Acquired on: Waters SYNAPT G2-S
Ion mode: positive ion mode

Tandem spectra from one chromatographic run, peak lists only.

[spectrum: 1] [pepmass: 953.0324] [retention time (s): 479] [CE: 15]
m/z	Intensity
951.1601	86
948.7117	71
941.3464	96
930.1336	80
899.3655	72
874.0458	65
866.8286	76
860.2909	59
815.1161	100
807.4465	68
//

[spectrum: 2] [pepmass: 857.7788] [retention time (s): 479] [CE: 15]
m/z	Intensity
856.1249	69
821.6866	94
803.4869	70
800.5605	66
794.4991	76
771.5726	68
768.9082	100
767.5892	92
136.0755	62
131.9486	100
//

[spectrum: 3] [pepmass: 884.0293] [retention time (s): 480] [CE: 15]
m/z	Intensity
881.5508	94
879.4296	49
865.9269	68
864.8072	80
852.3110	51
849.1536	100
846.6593	47
788.1246	56
738.2147	54
129.1019	63
//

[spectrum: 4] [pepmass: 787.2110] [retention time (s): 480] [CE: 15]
m/z	Intensity
782.9320	83
749.9556	68
719.4457	63
706.6100	75
661.2456	68
136.0753	77
129.1008	78
120.0801	64
110.0703	73
70.0649	100
//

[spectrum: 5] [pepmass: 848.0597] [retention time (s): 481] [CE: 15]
m/z	Intensity
844.2758	68
838.9970	79
834.5276	67
812.5433	86
772.0701	100
765.9002	69
740.6853	67
136.0749	58
129.1022	83
120.0812	84
//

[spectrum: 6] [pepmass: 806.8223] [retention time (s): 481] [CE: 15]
m/z	Intensity
802.6061	66
762.7943	50
728.0998	57
670.9503	56
136.0751	71
129.1020	100
120.0804	96
86.0957	68
84.0805	60
70.0643	52
//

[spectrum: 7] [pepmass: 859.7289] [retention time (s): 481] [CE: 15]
m/z	Intensity
853.3113	91
851.3716	80
849.7328	80
841.7106	100
822.2451	82
821.2114	97
178.7892	90
136.0757	86
129.1022	86
120.0808	89
//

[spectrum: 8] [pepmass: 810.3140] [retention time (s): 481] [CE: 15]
m/z	Intensity
794.7614	65
791.4139	67
777.9923	82
775.7320	100
764.7562	58
733.0936	61
175.1020	66
136.0752	80
129.1016	65
120.0811	68
//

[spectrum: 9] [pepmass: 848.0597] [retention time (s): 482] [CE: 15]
m/z	Intensity
846.2201	100
838.5197	56
823.4581	53
768.3614	50
748.3812	54
627.6151	51
136.0753	54
120.0803	68
86.0964	84
84.0802	70
//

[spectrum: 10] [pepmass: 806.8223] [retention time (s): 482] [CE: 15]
m/z	Intensity
804.8939	58
802.0236	62
788.4042	68
787.5757	80
750.4721	81
723.4877	59
129.1026	69
120.0801	79
86.0967	71
84.0814	100
//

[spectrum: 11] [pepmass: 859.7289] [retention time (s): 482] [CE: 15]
m/z	Intensity
850.1914	87
844.9655	57
842.9165	73
841.2999	77
838.5531	100
821.9882	51
603.7911	63
129.1010	57
120.0799	66
86.0965	51
//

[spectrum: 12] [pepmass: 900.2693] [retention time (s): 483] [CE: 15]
m/z	Intensity
880.8047	80
878.5479	100
874.2134	73
865.0219	68
862.4853	77
856.6055	77
854.8123	97
801.7052	81
789.0175	80
79.0744	68
//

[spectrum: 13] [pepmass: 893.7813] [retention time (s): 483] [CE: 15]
m/z	Intensity
893.7777	73
891.5404	99
890.0526	58
884.0070	77
854.9611	69
850.0465	54
822.5308	55
129.1022	66
120.0810	90
86.0967	100
//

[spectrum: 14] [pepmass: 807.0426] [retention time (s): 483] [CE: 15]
m/z	Intensity
796.3918	100
791.3597	64
763.9218	87
751.9583	62
699.1611	61
642.6818	93
136.0749	90
129.1022	96
120.0820	65
110.0715	74
//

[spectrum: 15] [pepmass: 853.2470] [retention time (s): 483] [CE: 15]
m/z	Intensity
851.2947	67
847.6196	94
847.4224	76
845.4510	66
839.7285	71
833.7023	82
822.8719	100
810.1673	98
129.1015	67
120.0809	71
//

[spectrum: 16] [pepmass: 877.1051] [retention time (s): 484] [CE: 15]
m/z	Intensity
871.0629	63
862.1252	56
844.2430	74
811.3556	100
794.5692	55
779.6615	73
728.8218	76
136.0755	63
120.0807	98
84.0806	55
//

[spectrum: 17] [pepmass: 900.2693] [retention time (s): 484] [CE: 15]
m/z	Intensity
896.0192	71
895.3124	100
851.5768	84
838.4769	82
835.3157	62
823.1535	70
820.6353	63
129.1018	81
120.0808	89
86.0962	72
//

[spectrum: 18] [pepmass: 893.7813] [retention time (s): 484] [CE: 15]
m/z	Intensity
893.7835	100
892.2424	69
892.0729	68
878.9818	61
851.6705	46
833.0499	44
780.3641	44
120.0805	44
86.0968	60
84.0809	44
//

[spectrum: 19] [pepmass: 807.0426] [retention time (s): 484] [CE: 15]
m/z	Intensity
800.4166	82
792.9865	70
747.7221	71
725.8516	100
721.7007	61
136.0761	69
129.1018	96
120.0808	82
86.0951	69
84.0799	71
//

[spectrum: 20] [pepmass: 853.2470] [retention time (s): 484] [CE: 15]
m/z	Intensity
848.1732	73
847.7118	58
833.8173	49
826.4055	48
818.7936	53
806.7537	84
764.7515	52
745.4074	48
129.1022	64
120.0809	100
//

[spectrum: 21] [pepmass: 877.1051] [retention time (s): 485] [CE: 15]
m/z	Intensity
875.5169	100
867.1634	66
841.0307	57
825.9380	50
802.1887	53
782.1352	54
758.3376	65
640.9544	51
129.1026	51
70.0655	51
//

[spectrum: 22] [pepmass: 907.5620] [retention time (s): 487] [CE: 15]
m/z	Intensity
901.8209	88
894.6418	79
890.4026	80
886.6434	80
880.6191	82
877.3695	90
867.4023	89
92.0774	100
84.9623	78
52.9121	84
//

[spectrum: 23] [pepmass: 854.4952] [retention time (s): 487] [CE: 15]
m/z	Intensity
852.6795	48
851.3654	60
850.4511	54
844.3712	51
839.7981	100
831.2821	53
791.4250	61
777.2104	57
716.1700	51
120.0797	50
//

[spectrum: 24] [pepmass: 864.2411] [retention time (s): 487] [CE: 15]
m/z	Intensity
862.4694	84
861.0036	100
859.6785	55
848.9780	54
816.9019	52
791.5786	54
620.5020	65
136.0750	73
86.0973	68
84.0804	57
//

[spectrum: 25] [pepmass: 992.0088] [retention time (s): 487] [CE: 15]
m/z	Intensity
989.3636	76
987.2960	59
986.5250	65
985.3903	74
982.3477	59
982.3079	59
979.1169	66
924.7359	67
923.7324	84
891.1054	100
//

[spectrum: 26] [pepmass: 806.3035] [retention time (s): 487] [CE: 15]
m/z	Intensity
797.8616	61
794.2434	51
791.0508	67
767.7327	58
136.0752	64
129.1014	100
120.0800	99
86.0972	69
84.0806	58
72.0808	49
//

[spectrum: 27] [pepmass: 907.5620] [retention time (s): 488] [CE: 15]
m/z	Intensity
905.0475	54
904.4820	57
902.9598	59
894.3052	58
880.3307	100
834.2570	96
794.7471	54
754.9471	76
129.1025	70
120.0805	70
//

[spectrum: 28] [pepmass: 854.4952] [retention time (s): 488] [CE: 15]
m/z	Intensity
839.6089	100
839.0701	57
800.1398	66
797.2394	79
786.0226	86
683.2146	61
136.0758	55
129.1018	80
120.0807	91
84.0803	58
//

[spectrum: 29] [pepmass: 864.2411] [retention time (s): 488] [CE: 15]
m/z	Intensity
829.6656	100
806.1122	47
796.5735	52
782.4432	53
768.4127	82
765.3993	57
136.0756	51
120.0804	91
84.0805	64
70.0653	66
//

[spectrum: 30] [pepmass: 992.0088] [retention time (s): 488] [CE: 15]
m/z	Intensity
992.0120	100
989.5970	69
989.4542	64
974.6817	60
973.7107	74
972.1104	75
944.1048	70
926.0048	71
921.5999	60
819.2553	61
//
